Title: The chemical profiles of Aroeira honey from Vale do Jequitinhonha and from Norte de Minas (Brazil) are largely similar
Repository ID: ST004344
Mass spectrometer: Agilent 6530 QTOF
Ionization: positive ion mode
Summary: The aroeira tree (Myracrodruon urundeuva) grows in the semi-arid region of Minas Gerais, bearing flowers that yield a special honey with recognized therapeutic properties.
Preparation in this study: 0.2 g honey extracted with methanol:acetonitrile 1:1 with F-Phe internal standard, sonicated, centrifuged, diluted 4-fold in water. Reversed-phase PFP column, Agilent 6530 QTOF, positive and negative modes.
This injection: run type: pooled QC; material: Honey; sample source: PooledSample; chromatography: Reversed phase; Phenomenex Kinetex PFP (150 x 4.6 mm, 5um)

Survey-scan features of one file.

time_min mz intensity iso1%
9.45 339.083 1.8e3 -
9.46 290.102 1.7e3 -
9.46 283.172 1.4e3 -
9.46 285.120 1.3e3 -
9.46 485.164 1.3e3 -
9.46 122.067 1.2e3 -
9.47 176.071 2.6e3 -
9.47 303.135 2.3e3 -
9.47 353.303 1.4e3 -
9.47 338.342 1.1e3 -
9.48 185.108 2.8e3 -
9.49 215.126 4.7e3 -
9.49 158.060 1.5e3 -
9.49 335.105 1.1e3 -
9.50 411.155 1.9e3 35
9.50 289.129 1.4e3 -
9.50 407.189 2.2e3 -
9.50 207.139 1.8e3 -
9.50 441.804 1.5e3 -
9.51 150.113 2.4e3 -
9.51 349.098 2.1e3 -
9.51 267.121 1.8e3 -
9.52 242.154 1.3e3 -
9.52 207.032 1.2e3 -
9.52 140.956 1.2e3 -
9.52 245.135 1.1e3 -
9.53 188.070 3.9e3 -
9.53 352.110 2.5e3 -
9.53 307.077 1.4e3 -
9.53 153.137 1.3e3 -
9.54 311.113 1.8e3 -
9.54 367.073 1.6e3 -
9.54 485.166 1.2e3 -
9.54 349.187 1.2e3 -
9.54 201.126 1.1e3 -
9.55 337.089 3.7e3 -
9.55 307.080 1.3e3 -
9.55 473.192 4.3e3 27
9.55 274.119 3.4e3 -
9.55 128.071 2.8e3 -
9.55 261.130 2.0e3 -
9.55 112.956 1.6e3 -
9.56 347.127 3.3e3 -
9.56 243.115 1.3e3 -
9.57 109.066 4.7e3 -
9.57 152.070 4.3e3 -
9.57 240.140 1.3e3 -
9.57 289.123 1.2e3 -
9.58 234.149 2.4e3 -
9.58 321.096 2.3e3 -
9.58 120.044 1.8e3 -
9.58 105.035 1.3e3 -
9.58 136.073 1.2e3 -
9.58 170.996 1.1e3 -
9.59 116.050 3.3e3 -
9.59 172.040 2.6e3 -
9.59 313.119 2.4e3 27
9.59 273.123 1.7e3 -
9.59 348.133 1.2e3 -
9.60 113.963 1.8e3 -
9.60 186.148 1.6e3 -
9.60 421.173 1.2e3 -
9.61 162.055 2.3e3 -
9.61 427.190 1.3e3 -
9.61 341.266 1.3e3 -
9.61 297.241 2.9e3 -
9.61 394.139 2.2e3 -
9.61 195.089 2.1e3 -
9.61 303.141 2.1e3 -
9.61 285.121 1.5e3 -
9.61 427.183 1.3e3 -
9.62 173.107 4.0e3 -
9.62 260.092 3.9e3 28
9.62 361.129 1.8e3 -
9.62 118.065 1.6e3 -
9.62 100.932 1.5e3 -
9.62 158.154 1.4e3 -
9.62 192.139 1.3e3 -
9.62 360.139 1.2e3 -
9.62 132.081 1.2e3 -
9.62 239.083 1.1e3 -
9.63 128.954 1.5e3 -
9.63 137.964 1.4e3 -
9.63 159.091 1.3e3 -
9.63 285.124 1.2e3 -
9.64 319.174 2.2e3 -
9.64 315.158 2.0e3 -
9.64 249.113 1.3e3 -
9.64 128.048 1.3e3 -
9.64 214.179 1.2e3 -
9.65 289.163 4.5e3 -
9.65 345.152 1.7e3 -
9.65 353.301 1.5e3 -
9.65 230.011 1.2e3 -
9.65 325.270 1.2e3 -
9.66 943.992 1.7e3 -
9.66 167.035 1.4e3 -
9.66 217.106 1.4e3 -
9.66 307.146 1.4e3 -
9.66 276.180 1.3e3 -
9.66 350.116 1.2e3 -
9.66 265.027 1.1e3 -
9.66 166.087 1.5e3 -
9.66 293.102 1.3e3 -
9.67 158.096 2.1e3 -
9.67 123.117 1.3e3 -
9.68 349.125 4.4e3 -
9.68 334.223 3.4e3 -
9.68 389.178 1.5e3 -
9.68 155.108 1.2e3 -
9.68 133.064 1.2e3 -
9.68 463.175 1.1e3 -
9.69 267.113 4.3e3 -
9.69 145.178 3.0e3 -
9.69 134.892 1.3e3 -
9.70 195.065 3.0e3 -
9.70 399.126 1.5e3 -
9.70 128.950 1.4e3 -
9.70 115.055 1.1e3 -
9.71 181.076 4.8e3 -
9.71 284.111 3.4e3 -
9.71 261.129 2.5e3 -
9.71 317.156 1.5e3 -
9.71 109.077 1.4e3 -
9.71 263.119 1.6e3 -
9.71 120.047 1.1e3 -
9.72 161.061 2.4e3 -
9.72 367.130 2.0e3 -
9.72 271.207 1.1e3 -
9.74 149.060 2.5e3 -
9.74 335.105 1.5e3 -
9.74 166.959 1.5e3 -
9.75 315.148 2.5e3 26
9.75 285.119 1.2e3 -
9.76 345.151 2.6e3 26
9.76 271.087 1.9e3 -
9.76 123.046 1.7e3 -
9.76 279.159 1.7e3 -
9.77 353.158 3.2e3 -
9.77 329.171 2.8e3 -
9.77 123.044 1.6e3 -
9.77 234.151 1.4e3 -
9.77 141.958 1.2e3 -
9.77 175.919 1.1e3 -
9.78 331.129 3.6e3 23
9.78 253.105 2.8e3 -
9.78 160.076 2.1e3 -
9.78 382.147 1.8e3 -
9.78 533.220 1.7e3 33
9.78 349.136 1.5e3 -
9.78 289.125 1.1e3 -
9.80 311.116 3.1e3 -
9.80 409.185 2.4e3 31
9.80 432.281 2.1e3 -
9.80 309.158 1.9e3 -
9.80 313.176 1.1e3 -
9.81 241.944 2.9e3 -
9.81 415.256 2.0e3 42
9.81 122.068 1.8e3 -
9.82 195.092 4.8e3 23
9.82 367.078 4.8e3 -
9.82 349.100 2.6e3 -
9.82 293.100 2.0e3 -
9.82 128.953 1.6e3 -
9.82 216.981 1.4e3 -
9.82 213.105 1.3e3 -
9.82 311.113 2.6e3 -
9.82 229.098 2.0e3 -
9.82 225.105 1.7e3 -
9.82 127.038 1.4e3 -
9.83 123.081 1.5e3 -
9.83 924.014 1.2e3 -
9.84 324.134 4.0e3 -
9.84 493.197 1.1e3 -
9.85 221.115 1.5e3 -
9.86 128.070 2.2e3 -
9.86 109.072 1.7e3 -
9.86 357.152 1.6e3 -
9.86 273.183 1.3e3 -
9.86 311.143 1.2e3 -
9.86 217.108 1.2e3 -
9.87 273.124 3.9e3 -
9.87 303.142 2.1e3 -
9.87 227.119 1.8e3 -
9.87 274.126 1.3e3 -
9.87 133.925 1.3e3 -
9.88 361.118 1.8e3 -
9.88 451.214 1.9e3 -
9.88 243.942 1.1e3 -
9.89 325.271 1.5e3 -
9.89 127.074 1.1e3 -
9.90 513.159 4.3e3 23
9.90 160.111 1.2e3 -
9.91 289.123 1.3e3 -
9.91 262.114 1.2e3 -
9.91 355.192 1.2e3 -
9.91 167.035 1.2e3 -
9.91 372.227 1.2e3 -
9.91 158.155 1.1e3 -
9.92 204.138 1.8e3 -
